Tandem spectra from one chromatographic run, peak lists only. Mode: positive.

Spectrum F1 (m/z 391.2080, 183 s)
strong (>30%): 187.1076 367.1950
medium (5-30%): 120.0842 141.1014 153.1012 169.0961 171.1136 172.1196 181.0941 188.1105 193.0910 199.1089 200.1093 201.1230 229.1178 230.1234 231.1693 277.1496 278.1466 355.1971 368.1962 389.2239

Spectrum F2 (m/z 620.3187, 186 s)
strong (>30%): 157.0981 171.0777 187.1084 204.0846 284.1612 297.1526 416.2127 475.9876 477.9950 540.0111 613.3570 620.3148
medium (5-30%): 130.1035 189.0858 242.1149 612.3440

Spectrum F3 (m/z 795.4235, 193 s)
strong (>30%): 201.1232 795.4235
medium (5-30%): 126.0533 141.1025 169.0977 171.1121 181.0964 186.0695 199.1064 202.1262 204.0834 209.0945 229.1196 278.1473 296.1578 323.1642 326.1706 328.1459 367.1991 369.2118 495.2932 595.3148

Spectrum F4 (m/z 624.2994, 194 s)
strong (>30%): 622.0276
medium (5-30%): 126.0543 186.0735 204.0866 213.1211 217.1219 254.9227 329.9636 331.9542 393.9740 394.9516 397.2019 398.2115 413.9735 457.9839 475.9919 477.9868 494.0096 540.0070
weak (<5%): 411.9947

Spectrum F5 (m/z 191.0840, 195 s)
strong (>30%): 146.0593
medium (5-30%): 128.0493 132.0421 147.0608 174.0551
weak (<5%): 118.0638 129.0517 175.0549

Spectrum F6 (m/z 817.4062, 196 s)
strong (>30%): 495.2961 496.2968
medium (5-30%): 126.0917 204.0826 205.0900 298.1455 391.1901 452.2474 466.2685 493.2730 497.2981 545.2667 589.3043 590.3054 817.4058
weak (<5%): 478.2774

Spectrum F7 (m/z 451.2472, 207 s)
strong (>30%): 451.2456
medium (5-30%): 91.0533 109.1023 110.0712 121.1025 126.0250 127.1084 129.0801 144.1019 145.0523 151.1097 169.1203 204.1032 213.1224 214.1353 253.1495 285.1198 292.2009 328.2085 449.2051
weak (<5%): 115.0556 347.1895

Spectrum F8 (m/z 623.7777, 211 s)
strong (>30%): 622.0283
medium (5-30%): 116.0707 126.0561 138.0529 199.1777 204.0879 324.1509 325.1806 425.1726 439.2171 540.0090 550.7457 551.2485 622.2516
weak (<5%): 155.0789 168.0630 212.1421 301.1288 342.1649 475.9987 486.2140 605.2500

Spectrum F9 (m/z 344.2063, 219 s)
strong (>30%): 185.1652 213.1588 344.2064
medium (5-30%): 132.0992 144.1032 146.1163 165.0912 173.1275 185.1980 186.1673 201.1218 214.1669 231.1687
weak (<5%): 137.0949 183.1013 233.1492 235.1377 239.1268 267.1151 284.1416 286.1373

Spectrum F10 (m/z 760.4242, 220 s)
strong (>30%): 169.1334 197.1280 217.1184 296.1966 544.3116 760.4249
medium (5-30%): 120.0776 126.0540 181.0948 198.1311 218.1195 249.1233 268.2048 298.1758 328.1681 329.1717 346.1762 417.2466 445.2421 512.3095 513.3072 545.3196

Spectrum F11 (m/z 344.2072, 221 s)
strong (>30%): 185.1642 213.1586 344.2060
medium (5-30%): 132.1007 137.0939 138.0960 147.0451 165.0908 173.1262 186.1662 214.1632 231.1709 239.1280 243.1682

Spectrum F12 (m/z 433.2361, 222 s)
strong (>30%): 433.2375
medium (5-30%): 144.1012 147.0441 204.1026 253.1429 283.0629 313.0707 367.0833 415.1042 416.1069
weak (<5%): 107.0872 151.1111 158.1006 171.1150 255.1599 256.1541 284.0617 286.1109 337.0714 374.1661 379.0739 397.0923

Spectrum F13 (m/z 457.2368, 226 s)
strong (>30%): 457.2364
medium (5-30%): 129.0990 133.1011 140.0667 144.1007 159.0913 160.1010 165.0948 173.0899 187.0993 215.1339 222.1207 229.1670 240.1418 242.1356 244.1712 259.1086 439.2005 454.1971 455.1693 455.2120

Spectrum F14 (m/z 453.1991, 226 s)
strong (>30%): 453.1988
medium (5-30%): 144.0812 147.0455 159.0926 165.0930 451.2612

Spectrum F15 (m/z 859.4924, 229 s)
strong (>30%): 169.1328 197.1277 217.1171 247.1428 296.1957 298.1750 859.4902
medium (5-30%): 219.1485 248.1451 268.2020 297.2001 316.1870 348.1907 395.2668 397.2440 401.2152 427.2323 445.2408 512.3108 544.3142 643.3803 644.3807

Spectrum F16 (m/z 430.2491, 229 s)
strong (>30%): 217.1177
medium (5-30%): 120.0804 169.1333 197.1270 199.1073 218.1207 219.1481 247.1437 296.1956 298.1754 348.1910 397.2411
weak (<5%): 171.1119 221.1280 248.1467 249.1237 280.1671 285.1202 287.1132 395.2636 412.2402 421.2403

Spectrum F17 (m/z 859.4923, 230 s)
strong (>30%): 169.1332 197.1289 217.1171 247.1432 296.1960 859.4911
medium (5-30%): 171.1454 199.1103 218.1199 219.1472 297.1982 298.1757 348.1901 369.2502 397.2432 401.2200 427.2354 512.3040 544.3110 625.3748 643.3812 644.3845

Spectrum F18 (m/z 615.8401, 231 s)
strong (>30%): 159.0745 229.1541 615.8406
medium (5-30%): 115.0866 129.1009 131.0817 157.0974 171.1125 172.1165 201.0847 226.1526 230.1563 246.1057 268.1274 304.6738 313.1848 355.1563 376.2250 531.2518 588.2170 592.3431 607.3354

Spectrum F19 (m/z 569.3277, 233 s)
strong (>30%): 183.1118 211.1061 339.1664 452.2508 569.3261
medium (5-30%): 101.0702 193.0978 196.1469 197.1296 201.1223 212.1136 228.1295 231.1693 340.1710 359.2274 424.2575 425.2548 453.2519 454.2510 551.3242 552.3130 567.3155

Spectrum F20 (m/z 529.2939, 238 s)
strong (>30%): 529.2943
medium (5-30%): 144.1008 147.0422 159.1142 161.1289 186.1250 187.1068 255.1558 279.1062 355.1208 470.2084 499.1287
weak (<5%): 131.0867 143.0727 204.1321 205.1168 472.2012 526.7489

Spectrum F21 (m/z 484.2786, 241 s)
strong (>30%): 339.1664
medium (5-30%): 101.0700 107.0505 146.1160 155.1141 171.1502 172.1163 183.1112 184.1198 203.1069 206.1176 211.1082 244.1711 256.1642 257.1485 274.1735 311.1670 318.2144 340.1679 438.2885 452.2481 482.2859

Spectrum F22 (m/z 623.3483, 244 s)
strong (>30%): 131.0816 159.0763 243.1681 244.1708 268.1311 500.2961 540.0061
medium (5-30%): 129.1035 180.0967 226.1555 227.1566 247.1199 263.1308 301.1541 325.2158 357.1734 375.2018 412.2589 475.9931 477.9860 621.3427 623.3419

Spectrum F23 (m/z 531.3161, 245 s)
strong (>30%): 128.1059 229.1539
medium (5-30%): 110.0963 120.0851 126.0542 129.1068 163.0849 164.1067 169.1294 180.1021 230.1573 270.1403 275.1738 276.1779 303.1689 304.1711 376.2197 405.1733 529.3038 531.3134
weak (<5%): 138.0931 148.0816

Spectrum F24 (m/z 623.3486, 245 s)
strong (>30%): 199.1076 226.1559 243.1680 244.1720 297.1503 303.1679 315.1612 413.9747 477.9925 540.0021 558.0171 623.3473
medium (5-30%): 185.0928 204.0922 291.9446 313.1857 351.9579 391.9688 393.9761

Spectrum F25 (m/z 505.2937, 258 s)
strong (>30%): 162.1112 503.2795 505.2928
medium (5-30%): 107.0841 121.1027 130.0842 132.0083 135.0802 144.1025 159.0861 159.1193 163.1124 163.1521 165.0858 175.1463 205.1612 213.1314 271.1382 307.1509 307.1817 346.1790 382.2599

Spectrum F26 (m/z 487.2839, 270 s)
strong (>30%): 487.2828
medium (5-30%): 144.1009 145.1057
weak (<5%): 95.0518 111.0398 119.0861 121.1006 123.0844 130.0864 148.0030 160.1204 162.1094 163.1111 164.1511 166.0882 171.1228 205.1582 271.2023 279.0351 298.0638 299.1407 337.2531

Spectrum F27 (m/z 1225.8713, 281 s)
strong (>30%): 355.2643 373.2752 817.5856 818.5868
medium (5-30%): 356.2665 374.2777 391.2841 819.5896
weak (<5%): 337.2518 357.2699 375.2807 392.2880 799.5700

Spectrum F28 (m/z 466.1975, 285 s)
strong (>30%): 466.1964
medium (5-30%): 189.1030 225.1001 251.1788 285.1223 293.1407 299.1361 319.1275 333.1440 347.1590 406.1739
weak (<5%): 121.1024 159.1145 226.1071 271.1062 273.1255 283.1035 287.1402 304.1179 335.1475 344.1307 451.1787

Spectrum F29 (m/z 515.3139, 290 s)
strong (>30%): 515.3150
medium (5-30%): 121.0987 135.0826 144.1011 162.1147 177.0531 181.1591 253.1975 271.1436 335.2266 513.2994
weak (<5%): 122.1039 131.0857 166.0918 185.1307 215.1760 240.1393 399.3221 417.3318 418.3339 482.2919 494.3107

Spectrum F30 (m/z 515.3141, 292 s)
strong (>30%): 515.3115
medium (5-30%): 107.0877 121.0987 147.0416 162.1137 201.1211 353.1931 370.2101 373.2690 399.3327 417.3310 426.1792

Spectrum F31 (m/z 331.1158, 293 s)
strong (>30%): 331.1151
medium (5-30%): 247.2378 265.2541 279.2269 297.2811 299.1332 299.2560

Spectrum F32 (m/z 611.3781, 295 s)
strong (>30%): 335.2368 353.2470 371.2569 389.2688
medium (5-30%): 145.1007 185.1319 235.1475 245.1519 253.1568 271.1694 285.1870 317.2253 336.2394 354.2498 372.2610 390.2728 391.2735 407.2767 557.3475 575.3472
weak (<5%): 223.1493 297.1839

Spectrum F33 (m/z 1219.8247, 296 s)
strong (>30%): 353.2491 371.2589 389.2700 813.5524 814.5542
medium (5-30%): 271.1696 335.2374 354.2513 372.2619 390.2723 407.2788 815.5565
weak (<5%): 245.1539 317.2266 336.2402 355.2559 373.2632 391.2747

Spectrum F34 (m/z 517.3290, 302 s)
strong (>30%): 517.3301
medium (5-30%): 144.1021 253.2119
weak (<5%): 109.0993 119.0872 126.0202 176.0834 191.1734 217.1948 227.1785 235.2066 299.1397 337.2392 496.2751 514.2937 514.3608 515.3060

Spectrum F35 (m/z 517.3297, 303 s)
strong (>30%): 517.3300
medium (5-30%): 144.1003
weak (<5%): 107.0844 109.0991 111.1143 123.1150 130.0839 149.0991 161.1303 162.1107 180.0982 203.1767 209.1320 217.0609 235.2083 236.2032 337.2401 396.3122 401.3114 481.2742 497.2907 515.3046

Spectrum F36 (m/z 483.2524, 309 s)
strong (>30%): 162.1123
medium (5-30%): 163.1160 424.1779 483.2531
weak (<5%): 103.0392 322.1442 425.1793

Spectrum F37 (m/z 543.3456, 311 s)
strong (>30%): 162.1122 543.3444
medium (5-30%): 130.0881 144.1002 163.1117 174.1342 313.1561 431.2720 483.2050 540.3366

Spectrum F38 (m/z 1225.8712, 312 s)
strong (>30%): 355.2640 373.2752 817.5844 818.5864
medium (5-30%): 356.2659 374.2777 819.5878
weak (<5%): 357.2696 375.2792 391.2838

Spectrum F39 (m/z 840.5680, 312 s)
strong (>30%): 431.2777
medium (5-30%): 355.2635 432.2803 840.5670
weak (<5%): 356.2650 433.2832 449.2856

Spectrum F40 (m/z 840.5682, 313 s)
strong (>30%): 431.2769
medium (5-30%): 356.2663 432.2806 449.2880 840.5686
weak (<5%): 355.2613 357.2687 373.2734 374.2774 375.2831 426.3223 427.3257 433.2799 450.2944

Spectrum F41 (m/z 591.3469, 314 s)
strong (>30%): 591.3433
medium (5-30%): 109.1002 119.0846 130.0842 131.0825 144.1018 159.1155
weak (<5%): 105.0711 120.0886 129.0688 140.0680 145.1019 148.0989 166.0860 180.1003 185.1341 187.1176 243.1539 274.1119 299.1386 303.1725 589.3867

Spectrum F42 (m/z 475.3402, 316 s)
strong (>30%): 475.3372
medium (5-30%): 473.2560

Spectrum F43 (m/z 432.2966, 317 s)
strong (>30%): 136.0615 432.2954
medium (5-30%): 137.0622 381.3135 399.3200
weak (<5%): 119.0338 119.0861 145.0996 151.1173 157.0961 161.1273 171.1168 173.1286 199.1505 301.2518 363.3137 414.2898 415.3148 417.3355

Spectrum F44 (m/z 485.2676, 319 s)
strong (>30%): 162.1122 485.2664
medium (5-30%): 163.1153 426.1937
weak (<5%): 102.0924 103.0374 144.0990 151.0768 164.1158 296.1652 324.1702 325.1667 427.1942

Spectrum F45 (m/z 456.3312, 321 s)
strong (>30%): 456.3317
medium (5-30%): 149.1319
weak (<5%): 109.0973 135.1166 144.1006 145.0979 147.1185 159.1149 165.0898 165.1254 259.2158 277.2133 355.2565 446.2219

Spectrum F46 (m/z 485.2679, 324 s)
strong (>30%): 162.1124
medium (5-30%): 103.0380 163.1150 324.1612 426.1936 485.2676
weak (<5%): 413.3031 427.1991

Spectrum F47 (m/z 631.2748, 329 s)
strong (>30%): 345.1436
medium (5-30%): 299.1404 346.1453 629.3693
weak (<5%): 162.0896 180.0994 265.2521 347.1454 399.3188

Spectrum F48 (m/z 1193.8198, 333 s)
strong (>30%): 413.2670
medium (5-30%): 391.2841 414.2693 803.5439 804.5482
weak (<5%): 355.2639 373.2740 408.3111 415.2725 431.2766 805.5504

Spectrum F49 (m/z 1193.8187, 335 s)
strong (>30%): 413.2657
medium (5-30%): 414.2697 803.5441 804.5483
weak (<5%): 373.2744 391.2835 415.2744 431.2796 805.5586

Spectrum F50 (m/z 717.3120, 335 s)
strong (>30%): 299.1395
medium (5-30%): 300.1427 431.1793 432.1845 585.2675
weak (<5%): 241.1325 253.1351 254.1367 257.1274 284.1185 302.1581 586.2717 587.2715 717.3057

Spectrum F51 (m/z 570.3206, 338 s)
strong (>30%): 162.1121
medium (5-30%): 163.1155 299.1356 306.1851 367.2002 511.2437 570.3207
weak (<5%): 391.1939 409.2135

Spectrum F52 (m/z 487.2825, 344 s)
strong (>30%): 162.1122
medium (5-30%): 103.0370 163.1161 326.1766 428.2095 487.2835
weak (<5%): 429.2162

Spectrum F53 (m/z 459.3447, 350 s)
strong (>30%): 459.3444
medium (5-30%): 140.0659 143.0848 165.0904 166.0916 285.2404 426.3196 457.3262

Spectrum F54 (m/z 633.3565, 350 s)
strong (>30%): 633.3555
medium (5-30%): 107.0857 117.0699 144.1011 149.0959 163.1507 165.0909 166.0927 318.2999
weak (<5%): 300.2940 319.3028

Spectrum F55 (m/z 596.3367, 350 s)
strong (>30%): 162.0547 162.1134 297.1249 311.1380
medium (5-30%): 163.1151 190.0499 208.0592 226.1022 227.1153 237.1028 269.1275 280.1237 284.1147 285.1194 298.1274 299.1364 312.1442 313.1523 355.2631 509.2220 537.2517 596.3331

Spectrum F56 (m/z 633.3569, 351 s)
strong (>30%): 633.3558
medium (5-30%): 105.0659 117.0734 122.0234 129.0681 130.0859 143.0853 144.1002 146.1044 161.1289 171.1149 213.1241 274.1120 631.4035
weak (<5%): 131.1044 132.0920 133.1012 243.1413 318.2997

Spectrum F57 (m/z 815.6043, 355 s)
strong (>30%): 369.2797 387.2898
medium (5-30%): 227.1421 337.2527 357.2785 370.2825 388.2932 405.3000 406.3022 423.3109
weak (<5%): 159.1156 209.1314 213.1633 241.1946 259.1695 261.1841 319.2417 338.2566 371.2845 389.2959 424.3138 815.6009

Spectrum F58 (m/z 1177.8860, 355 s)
strong (>30%): 357.2805 358.2827 785.5940
medium (5-30%): 375.2887 786.5966 787.5991
weak (<5%): 339.2693 359.2858 376.2925 393.3000 749.5712

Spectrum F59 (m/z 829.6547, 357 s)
strong (>30%): 357.2773 383.3306 401.3409
medium (5-30%): 127.1098 161.1347 175.1515 187.1452 195.1335 201.1659 203.1807 247.1684 257.2293 358.2819 365.3204 366.3222 369.2790 375.2867 384.3361 385.3374 402.3417 419.3477 440.3384

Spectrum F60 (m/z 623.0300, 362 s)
strong (>30%): 165.0878 269.9926 415.9680 477.9863 540.0062 558.0201 623.0319
medium (5-30%): 168.0041 205.1225 226.9740 331.9519 351.9583 393.9743 413.9849 455.9854 475.9949

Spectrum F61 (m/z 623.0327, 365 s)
strong (>30%): 162.1114 165.0881 166.0922 224.9766 247.9279 287.9475 331.9552 393.9676 413.9772 415.9768 427.3711 455.9868 475.9888 540.0054 558.0217 623.0294
medium (5-30%): 290.9370 292.9245 309.9527 416.9571 478.9847

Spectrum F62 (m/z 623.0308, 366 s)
strong (>30%): 331.9467 351.9584 393.9734 413.9750 455.9812 475.9952 477.9862 540.0051 541.0041 623.0316
medium (5-30%): 162.1116 191.9627 371.9585 457.9861

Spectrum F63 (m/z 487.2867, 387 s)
strong (>30%): 144.1008 487.2871

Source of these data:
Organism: Homo sapiens
Acquired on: maXis
Study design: Fecal samples from people with cystic fibrosis were profiled by LC-MS for GNPS analysis.
Sample: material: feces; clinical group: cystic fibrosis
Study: CF Fecal study
Accession: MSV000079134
